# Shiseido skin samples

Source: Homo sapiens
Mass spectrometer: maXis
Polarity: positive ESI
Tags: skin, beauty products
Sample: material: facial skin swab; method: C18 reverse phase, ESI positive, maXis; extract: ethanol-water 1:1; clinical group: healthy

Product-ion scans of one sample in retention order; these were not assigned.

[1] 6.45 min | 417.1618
m/z 95.083/0.44 188.107/0.44 229.095/0.41 243.130/0.49 283.265/0.45 319.070/0.49 346.091/0.61 361.111/1.00 362.106/0.79 389.170/0.70.

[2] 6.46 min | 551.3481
m/z 177.109/0.05 216.128/0.04 225.060/0.04 265.195/0.04 333.194/0.04 417.237/0.05 477.846/0.04 486.279/0.04 545.351/0.04 551.355/1.00.

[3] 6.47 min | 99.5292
m/z 79.017/1.00 90.019/0.12 97.029/0.74.

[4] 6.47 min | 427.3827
m/z 133.086/0.02 261.214/0.02 267.269/0.03 324.021/0.02 324.326/1.00 325.327/0.15 345.227/0.02 407.161/0.04 425.193/0.05 427.388/0.13.

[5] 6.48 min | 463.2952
m/z 111.115/0.07 232.005/0.08 241.154/0.08 263.881/0.07 270.156/0.07 283.171/0.06 284.048/0.07 339.830/0.08 359.884/0.09 463.302/1.00.

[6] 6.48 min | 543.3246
m/z 89.058/0.81 133.085/0.70 227.198/0.78 233.079/0.53 275.124/1.00 317.135/0.85 335.148/0.63 475.273/0.57 509.809/0.64 520.310/0.58.

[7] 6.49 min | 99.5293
m/z 79.020/0.54 83.053/0.08 88.005/1.00 88.022/1.00.

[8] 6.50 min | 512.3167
m/z 177.117/0.33 331.172/0.33 375.198/0.49 501.325/0.34 507.498/0.63 509.307/0.52 509.809/1.00 509.844/0.41 510.310/0.37 510.343/0.51.

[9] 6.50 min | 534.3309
m/z 227.200/1.00 228.202/0.17 318.942/0.18 329.881/0.14 456.016/0.15 497.907/0.15 508.010/0.19 523.341/0.15 532.354/0.16 534.332/0.74.

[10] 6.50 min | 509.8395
m/z 89.063/0.56 265.160/0.31 294.224/0.33 385.267/0.29 417.242/0.35 417.739/0.35 442.276/0.36 501.325/0.41 507.323/1.00 507.497/0.63.

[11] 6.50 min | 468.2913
m/z 89.059/0.06 133.085/0.16 271.105/0.04 351.194/0.04 367.285/0.03 457.300/0.08 465.290/0.11 465.789/0.09 466.300/0.05 468.297/1.00.

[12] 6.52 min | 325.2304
m/z 173.009/0.05 186.221/0.02 208.051/0.04 251.088/0.07 254.996/0.05 267.266/0.02 309.062/0.03 322.822/0.01 325.235/1.00.

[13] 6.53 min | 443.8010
m/z 133.083/1.00 166.096/0.80 188.099/0.55 210.112/0.54 257.251/0.53 342.813/0.51 377.212/0.92 415.260/0.53 422.270/0.57 435.291/0.69.

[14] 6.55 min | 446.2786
m/z 236.909/0.51 289.164/0.66 333.171/0.79 399.341/0.61 401.369/0.63 422.222/0.53 423.024/0.56 425.878/0.73 437.529/0.71 443.270/1.00.

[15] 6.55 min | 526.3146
m/z 103.073/0.40 227.195/1.00 233.195/0.47 276.130/0.38 308.223/0.37 320.904/0.38 327.952/0.42 359.198/0.36 418.941/0.41 512.297/0.37.

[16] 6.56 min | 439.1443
m/z 227.192/0.17 254.879/0.14 335.074/0.13 357.282/0.19 397.177/0.16 404.840/0.13 416.680/0.16 419.368/0.13 433.197/0.17 439.149/1.00.

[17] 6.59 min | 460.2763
m/z 103.077/0.08 183.175/0.12 227.197/0.45 228.216/0.08 233.108/0.06 275.129/0.13 335.150/0.10 457.786/0.17 458.204/0.07 460.283/1.00.

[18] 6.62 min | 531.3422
m/z 191.177/0.39 223.143/0.45 427.413/0.39 473.342/0.98 474.344/0.50 498.496/0.73 504.962/0.40 507.491/1.00 515.250/0.61 516.285/0.42.

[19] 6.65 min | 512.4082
m/z 133.083/0.28 161.094/0.18 281.116/0.19 427.841/0.22 467.901/0.16 495.395/1.00 497.404/0.18 498.510/0.27 498.774/0.19 512.412/0.97.

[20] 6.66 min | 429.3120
m/z 176.995/0.04 219.082/0.04 264.249/0.03 310.978/0.03 311.294/0.20 312.295/0.13 332.867/0.06 394.744/0.04 413.895/0.04 429.318/1.00.

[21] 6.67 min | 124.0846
m/z 124.086/1.00.

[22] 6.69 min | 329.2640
m/z 95.085/0.52 219.208/0.51 220.222/0.30 237.220/1.00 255.237/0.38 283.846/0.31 311.259/0.36 313.298/0.30 327.285/0.39 327.385/0.99.

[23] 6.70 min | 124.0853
m/z 123.115/0.35 124.087/1.00 124.148/0.05.

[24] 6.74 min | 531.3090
m/z 137.052/0.38 239.239/0.41 255.225/0.42 256.226/0.53 287.146/0.36 301.144/0.36 323.320/0.45 420.052/0.34 507.496/1.00 528.650/0.42.

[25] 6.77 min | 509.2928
m/z 133.091/0.30 219.210/0.36 255.232/1.00 270.256/0.42 271.862/0.33 435.229/0.26 471.784/0.30 474.218/0.27 484.690/0.36 509.296/0.96.

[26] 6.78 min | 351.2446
m/z 233.075/0.51 249.100/0.81 262.917/1.00 297.110/0.83 304.974/0.78 308.898/0.81 332.990/0.50 343.095/0.77 349.188/0.59 349.250/0.65.

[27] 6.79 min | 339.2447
m/z 135.116/0.75 210.150/0.69 276.836/0.68 281.246/0.77 299.893/1.00 311.879/0.77 315.183/0.60 322.127/0.82 323.175/0.65 337.098/0.92.

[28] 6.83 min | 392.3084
m/z 197.075/0.14 212.918/0.21 234.856/0.22 235.058/0.21 256.881/0.19 288.150/0.30 289.343/0.30 303.827/0.31 306.856/0.18 392.311/1.00.

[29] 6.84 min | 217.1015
m/z 130.999/0.20 135.100/0.20 167.014/0.17 217.104/1.00.

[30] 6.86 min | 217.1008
m/z 135.116/0.56 193.965/0.62 197.968/0.58 199.004/1.00 200.925/0.48.

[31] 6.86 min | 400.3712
m/z 187.904/0.12 235.087/0.09 267.199/0.07 286.878/0.09 311.293/1.00 312.300/0.25 385.289/0.12 398.740/0.11 398.770/0.08 400.377/0.94.

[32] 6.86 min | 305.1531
m/z 200.060/1.00 231.924/0.99 259.018/0.93 264.082/0.87 303.192/0.89.

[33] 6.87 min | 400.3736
m/z 120.063/0.09 183.010/0.08 311.293/0.73 312.302/0.15 325.006/0.09 340.262/0.07 359.883/0.09 366.150/0.07 398.286/0.08 400.375/1.00.

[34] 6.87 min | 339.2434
m/z 185.000/0.61 191.145/0.53 250.826/0.71 260.836/0.55 281.181/0.12 315.180/0.56 317.138/0.47 321.882/0.50 337.101/1.00.

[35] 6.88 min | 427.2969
m/z 159.970/0.82 179.176/0.70 266.864/0.74 274.923/0.90 309.296/0.84 338.223/1.00 358.888/0.91 402.965/0.72 420.454/0.69 421.693/0.64.

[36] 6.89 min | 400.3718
m/z 149.022/0.08 188.031/0.09 241.857/0.13 295.327/0.11 303.283/0.11 311.296/0.73 312.290/0.15 398.238/0.08 398.739/0.10 400.375/1.00.

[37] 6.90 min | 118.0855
m/z 118.085/1.00 118.113/0.14 118.360/0.03.

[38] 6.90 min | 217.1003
m/z 149.007/0.08 167.022/0.09 197.122/0.11 200.923/0.07 206.082/0.12 217.102/1.00.

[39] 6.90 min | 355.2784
m/z 121.092/0.38 213.882/0.36 245.225/1.00 246.235/0.55 263.235/0.74 264.244/0.76 283.253/0.41 331.293/0.41 337.114/0.31 337.275/0.84.

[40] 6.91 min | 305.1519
m/z 132.086/0.58 145.102/0.84 208.200/0.67 252.944/0.83 285.273/0.58 286.048/0.80 286.179/0.66 288.157/0.88 303.172/1.00 303.248/0.87.

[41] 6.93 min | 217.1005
m/z 139.112/0.06 200.919/0.11 217.102/1.00.

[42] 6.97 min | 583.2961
m/z 97.100/0.08 243.058/0.10 295.021/0.07 311.295/0.14 312.289/0.09 391.115/0.81 392.116/0.32 515.243/0.12 580.649/0.09 583.301/1.00.

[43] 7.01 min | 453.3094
m/z 321.279/1.00 350.810/0.62 380.013/0.67 385.166/0.54 393.063/0.54 395.261/0.57 419.245/0.56 435.684/0.57 451.305/0.98 451.358/0.54.

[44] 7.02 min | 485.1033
m/z 127.148/0.46 224.059/0.46 227.055/0.57 283.261/1.00 327.128/0.74 423.806/0.40 464.811/0.52 465.377/0.50 467.222/0.47 473.999/0.61.

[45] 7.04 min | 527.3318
m/z 233.077/0.18 275.127/0.66 276.130/0.30 281.048/0.18 299.061/0.33 317.137/0.29 318.139/0.14 335.148/1.00 336.149/0.20 459.275/0.47.

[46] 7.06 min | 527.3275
m/z 133.082/0.13 233.078/0.31 275.127/0.58 276.130/0.12 317.139/0.58 318.138/0.15 335.148/1.00 336.148/0.11 459.272/0.21 460.286/0.13.

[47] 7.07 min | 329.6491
m/z 169.015/0.50 239.243/1.00 259.024/0.72 268.296/0.42 285.258/0.53 293.177/0.42 295.051/0.60 298.018/0.45 299.770/0.59 313.284/0.76.

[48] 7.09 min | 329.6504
m/z 95.084/0.51 174.035/0.38 239.237/0.62 262.019/0.29 263.027/0.35 310.913/0.32 313.067/0.41 313.270/1.00 313.295/0.38 327.274/0.35.

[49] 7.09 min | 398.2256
m/z 136.924/0.16 149.023/0.71 150.027/0.20 268.093/0.23 269.103/0.15 294.354/0.19 296.133/0.23 363.303/0.18 381.318/0.28 398.228/1.00.

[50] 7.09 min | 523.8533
m/z 177.112/0.16 219.061/0.15 221.132/0.13 233.077/0.47 255.230/0.14 275.127/0.97 317.135/0.82 335.145/1.00 459.272/0.26 515.341/0.12.

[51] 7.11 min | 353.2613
m/z 140.993/0.15 158.962/0.16 276.905/0.12 312.136/0.09 331.196/0.13 347.794/0.03 351.050/0.07 353.264/1.00.

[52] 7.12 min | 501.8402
m/z 91.074/0.52 97.120/0.41 133.086/0.39 177.111/0.82 255.231/1.00 285.280/0.48 293.145/0.49 311.287/0.48 365.302/0.60 493.822/0.41.

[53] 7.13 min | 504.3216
m/z 90.081/0.13 97.102/0.09 255.230/0.80 256.234/0.17 474.149/0.08 501.378/0.08 501.815/0.18 501.854/0.12 502.392/0.11 504.323/1.00.

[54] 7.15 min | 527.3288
m/z 233.080/0.16 275.128/0.43 317.138/0.48 318.142/0.09 335.147/1.00 336.152/0.17 441.260/0.05 459.272/0.23 460.272/0.10 527.334/0.04.

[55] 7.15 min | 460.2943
m/z 133.085/0.17 232.116/0.14 255.228/0.18 289.165/0.12 295.209/0.12 317.140/0.19 335.151/0.14 457.792/0.17 458.300/0.13 460.299/1.00.

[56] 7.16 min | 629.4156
m/z 103.076/0.07 109.101/0.06 311.294/0.16 353.290/0.07 415.263/0.09 435.219/0.06 575.414/0.06 624.617/0.14 626.915/0.06 629.422/1.00.

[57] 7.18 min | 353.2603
m/z 90.053/0.60 145.109/0.48 239.969/0.34 289.859/0.44 298.007/0.48 317.198/0.40 321.877/1.00 326.885/0.48 331.298/0.74 337.267/0.51.

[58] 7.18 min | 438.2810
m/z 103.076/0.60 177.111/0.59 254.986/0.55 255.233/0.98 259.158/0.59 298.885/0.67 326.307/0.49 357.292/0.56 421.195/0.56 427.295/1.00.

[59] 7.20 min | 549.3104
m/z 283.261/0.11 297.110/0.05 339.128/0.04 357.131/1.00 358.132/0.24 411.171/0.04 425.186/0.04 481.255/0.09 546.403/0.05 549.317/0.87.

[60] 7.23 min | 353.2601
m/z 127.123/0.03 200.927/0.07 255.298/0.02 292.677/0.13 319.259/0.10 324.203/0.22 331.291/0.15 333.845/0.17 349.416/0.05 353.264/1.00.

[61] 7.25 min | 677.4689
m/z 131.007/0.48 133.086/0.42 147.058/0.40 283.261/1.00 299.062/0.36 311.291/0.58 528.352/0.40 580.398/0.43 658.374/0.39 663.435/0.37.

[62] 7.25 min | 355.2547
m/z 247.034/0.08 265.253/0.33 272.877/0.11 288.914/0.09 296.309/0.08 326.921/0.10 331.306/0.08 339.292/0.30 353.268/0.13 355.257/1.00.

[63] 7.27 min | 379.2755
m/z 175.032/0.14 199.023/0.11 204.103/0.12 211.143/0.11 252.961/0.08 356.224/0.10 360.958/0.07 361.706/0.05 377.186/0.15 379.278/1.00.

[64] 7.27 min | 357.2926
m/z 91.051/0.11 111.079/0.15 131.074/0.09 149.129/0.13 235.876/0.09 265.253/0.31 288.935/0.16 339.283/0.17 340.306/0.12 355.258/1.00.

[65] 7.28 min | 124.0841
m/z 123.095/0.20 124.042/0.16 124.085/1.00.

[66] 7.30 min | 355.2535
m/z 220.956/0.11 223.106/0.03 265.250/0.08 310.857/0.09 319.192/0.21 332.298/0.07 333.213/0.08 337.204/0.12 339.151/0.04 355.258/1.00.

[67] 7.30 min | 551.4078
m/z 133.082/0.28 145.087/0.10 189.047/0.19 283.260/1.00 284.266/0.19 357.138/0.29 393.167/0.10 526.992/0.10 537.000/0.12 549.362/0.12.

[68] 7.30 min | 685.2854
m/z 123.114/0.12 255.232/1.00 283.264/0.13 433.239/0.13 466.821/0.18 509.282/0.14 589.221/0.14 683.058/0.17 683.361/0.16 685.286/0.93.

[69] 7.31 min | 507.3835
m/z 233.079/0.21 243.165/0.14 269.239/0.11 275.141/0.11 283.262/1.00 284.258/0.11 286.142/0.10 295.189/0.12 390.847/0.10 505.323/0.12.

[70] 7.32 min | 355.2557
m/z 97.099/0.37 189.116/0.48 247.240/0.70 265.259/1.00 295.142/0.33 326.911/0.38 331.298/0.27 337.152/0.31 339.287/0.59 339.324/0.28.

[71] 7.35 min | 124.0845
m/z 97.076/0.12 124.087/1.00.

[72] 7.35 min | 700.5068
m/z 133.084/0.27 255.232/1.00 310.280/0.15 325.306/0.15 328.171/0.17 390.781/0.20 565.817/0.15 623.418/0.15 671.813/0.18 700.512/0.51.

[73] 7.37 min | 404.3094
m/z 126.091/0.14 151.048/0.16 156.104/0.18 158.119/0.14 171.145/0.16 196.130/0.25 250.178/0.23 336.249/0.20 338.874/0.18 404.309/1.00.

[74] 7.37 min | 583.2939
m/z 95.052/0.18 158.964/0.13 321.219/0.12 391.110/1.00 392.116/0.29 392.173/0.11 452.294/0.12 571.329/0.14 580.445/0.13 581.410/0.11.

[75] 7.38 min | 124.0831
m/z 123.145/0.13 124.085/1.00.

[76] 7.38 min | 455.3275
m/z 198.882/0.04 259.172/0.02 269.117/0.03 284.803/0.02 344.962/0.03 358.260/0.03 406.859/0.03 410.883/0.02 452.299/0.03 455.333/1.00.

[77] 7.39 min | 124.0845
m/z 123.054/0.07 124.033/0.10 124.051/0.11 124.088/1.00.

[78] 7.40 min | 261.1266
m/z 225.914/0.08 238.915/0.09 261.129/1.00.

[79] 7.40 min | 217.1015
m/z 157.002/0.07 200.927/0.15 217.103/1.00.

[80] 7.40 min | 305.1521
m/z 234.937/0.08 252.034/0.08 263.861/0.03 281.975/0.10 287.284/0.07 291.998/0.08 303.235/0.09 305.152/1.00.

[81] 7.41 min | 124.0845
m/z 91.028/0.06 124.087/1.00.

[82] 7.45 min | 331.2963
m/z 117.070/0.37 131.082/0.25 139.080/0.29 184.182/0.36 234.827/0.37 246.899/0.27 306.866/0.24 308.031/0.11 310.850/0.51 313.291/1.00.

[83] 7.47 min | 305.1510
m/z 259.236/0.86 303.171/1.00.

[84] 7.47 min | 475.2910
m/z 199.096/0.14 217.099/0.30 251.055/0.15 253.047/0.14 307.109/0.24 308.106/0.15 363.172/0.53 389.385/0.14 419.232/1.00 420.237/0.17.

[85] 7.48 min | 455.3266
m/z 175.150/0.11 231.863/0.11 290.921/0.06 293.084/0.07 324.868/0.06 352.862/0.08 417.089/0.07 453.337/0.06 453.357/0.06 455.329/1.00.

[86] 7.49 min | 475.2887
m/z 233.040/0.31 251.042/1.00 252.046/0.54 252.131/0.30 307.110/0.67 360.849/0.29 363.172/0.63 419.239/0.99 473.273/0.29 475.292/0.98.

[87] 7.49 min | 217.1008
m/z 151.941/1.00 169.948/0.87 174.970/0.65.

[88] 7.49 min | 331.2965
m/z 95.014/0.30 159.112/0.25 203.082/0.28 234.834/0.24 235.101/0.17 241.193/0.25 308.902/0.20 329.150/0.25 329.188/0.15 331.300/1.00.

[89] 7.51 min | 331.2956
m/z 131.089/0.70 185.007/0.34 214.876/0.92 249.176/0.56 271.240/0.58 302.819/0.28 313.296/1.00 315.262/0.62 329.193/0.54.

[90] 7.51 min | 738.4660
m/z 155.100/0.05 248.861/0.05 325.304/0.07 357.341/0.05 465.308/0.05 510.685/0.05 672.016/0.05 676.523/0.06 736.497/0.11 738.473/1.00.

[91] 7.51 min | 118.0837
m/z 113.917/0.03 118.084/1.00.

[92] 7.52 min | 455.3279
m/z 212.207/0.19 358.305/0.17 376.149/0.11 378.778/0.20 412.235/0.17 421.187/0.20 435.386/0.14 436.214/0.20 452.306/0.15 455.334/1.00.

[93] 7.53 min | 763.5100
m/z 309.278/0.12 403.157/0.09 437.226/0.10 694.444/0.09 705.451/0.09 726.634/0.11 760.498/0.19 760.992/0.14 761.513/0.11 763.514/1.00.

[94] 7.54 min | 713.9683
m/z 89.060/0.24 106.135/0.25 177.107/0.42 283.168/0.29 283.256/1.00 286.201/0.22 311.295/0.39 377.210/0.49 569.318/0.32 711.502/0.20.

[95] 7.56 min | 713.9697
m/z 177.111/0.97 225.253/0.96 300.881/0.79 313.304/0.88 352.903/0.98 371.752/0.81 436.991/0.90 469.949/0.96 696.271/1.00 711.484/0.95.

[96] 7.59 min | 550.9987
m/z 101.057/0.26 311.101/0.36 357.129/0.58 393.200/0.24 410.715/0.26 528.012/0.39 538.995/0.27 539.998/0.38 548.367/0.29 549.325/1.00.

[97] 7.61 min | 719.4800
m/z 272.888/0.05 310.276/0.05 434.849/0.05 512.810/0.06 624.355/0.06 650.428/0.05 669.894/0.08 716.459/0.07 717.483/0.07 719.489/1.00.

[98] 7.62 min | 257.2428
m/z 83.085/1.00 97.060/0.76 131.112/0.88 145.120/0.91 202.183/0.83 217.930/0.75 233.906/0.79 240.152/0.73 251.909/0.78 251.958/0.72.

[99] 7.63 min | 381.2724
m/z 315.192/0.12 331.215/0.11 331.915/0.04 354.798/0.22 364.320/0.14 364.938/0.11 379.185/0.12 379.280/0.15 381.272/1.00.

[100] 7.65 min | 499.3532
m/z 226.946/0.09 231.201/0.12 262.857/0.11 265.175/0.10 354.047/0.14 433.259/0.09 461.324/0.09 465.958/0.07 479.806/0.10 499.359/1.00.

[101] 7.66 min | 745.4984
m/z 97.103/0.17 151.087/0.16 191.076/0.15 534.658/0.14 694.523/0.15 722.275/0.14 733.911/0.15 743.354/0.36 743.852/0.24 745.507/1.00.

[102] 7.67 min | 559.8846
m/z 89.060/0.58 133.087/0.39 225.257/0.59 229.112/0.39 279.217/0.38 289.151/0.52 300.235/0.39 369.132/0.49 439.270/0.37 551.377/1.00.

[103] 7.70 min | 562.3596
m/z 246.925/0.08 296.957/0.09 309.273/0.32 320.120/0.12 351.122/0.08 355.070/0.15 518.691/0.08 559.892/0.08 560.516/0.12 562.367/1.00.

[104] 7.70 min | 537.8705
m/z 117.090/0.80 133.086/0.84 177.106/0.73 178.119/0.67 232.131/0.79 313.312/0.76 417.737/0.78 525.293/0.62 529.367/0.72 537.876/1.00.

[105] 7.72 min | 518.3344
m/z 89.059/0.04 117.088/0.03 197.105/0.03 234.156/0.04 254.138/0.03 267.997/0.03 382.317/0.03 507.352/0.06 516.365/0.09 518.341/1.00.

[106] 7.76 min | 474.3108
m/z 85.102/0.10 177.110/0.14 184.895/0.11 204.052/0.11 236.942/0.09 244.175/0.09 350.836/0.12 418.273/0.11 463.821/0.09 474.317/1.00.

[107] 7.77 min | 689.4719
m/z 165.059/0.02 245.098/0.01 336.928/0.03 409.279/0.01 521.316/0.01 549.360/0.02 628.490/0.02 659.442/0.03 686.435/0.01 689.479/1.00.

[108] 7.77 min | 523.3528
m/z 171.105/0.91 181.074/0.78 204.979/0.84 327.249/0.97 332.848/0.63 356.824/0.63 395.470/0.75 457.251/0.67 458.317/1.00 508.424/0.73.

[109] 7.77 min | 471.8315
m/z 121.100/0.91 133.087/0.76 167.181/1.00 254.242/0.67 351.200/0.64 377.215/0.87 394.098/0.91 409.334/0.65 428.818/0.72 433.870/0.67.

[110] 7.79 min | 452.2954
m/z 185.117/0.65 185.155/0.91 203.110/0.77 225.073/0.73 227.028/0.89 257.825/0.74 331.177/0.84 334.061/0.74 449.292/1.00 449.794/0.77.

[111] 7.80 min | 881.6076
m/z 133.067/0.06 184.950/0.10 289.095/0.08 307.150/0.06 484.686/0.08 642.786/0.06 688.650/0.07 878.392/0.08 878.597/0.07 881.615/1.00.

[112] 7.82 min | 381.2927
m/z 226.940/1.00 271.169/0.64 310.169/0.37 370.882/0.48.

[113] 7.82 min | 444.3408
m/z 149.138/0.14 151.085/0.11 162.909/0.11 178.987/0.14 223.144/0.13 249.161/0.10 256.097/0.12 292.113/0.17 415.338/0.18 444.346/1.00.

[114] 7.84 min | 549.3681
m/z 267.118/0.26 297.282/0.17 311.287/0.20 312.300/0.16 473.377/0.16 528.959/0.17 535.576/0.23 537.482/0.16 546.492/0.27 549.376/1.00.

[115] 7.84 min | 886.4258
m/z 147.098/0.29 266.996/0.50 268.012/0.28 285.012/0.54 355.067/0.63 356.067/0.26 486.391/0.29 689.477/0.36 777.549/0.25 886.437/1.00.

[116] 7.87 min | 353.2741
m/z 113.077/0.32 176.067/0.16 217.073/0.21 243.210/0.19 313.218/0.23 313.872/0.20 331.301/1.00 336.904/0.19 351.199/0.19 353.275/0.27.

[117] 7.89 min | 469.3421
m/z 131.070/0.17 260.907/0.14 390.811/0.18 396.001/0.16 434.916/0.18 452.252/0.18 467.041/0.21 467.310/0.18 467.378/0.20 469.348/1.00.

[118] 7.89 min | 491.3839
m/z 191.086/0.25 222.906/0.23 226.145/0.24 311.292/1.00 322.874/0.29 341.320/0.40 386.326/0.25 389.759/0.24 433.053/0.32 474.379/0.37.
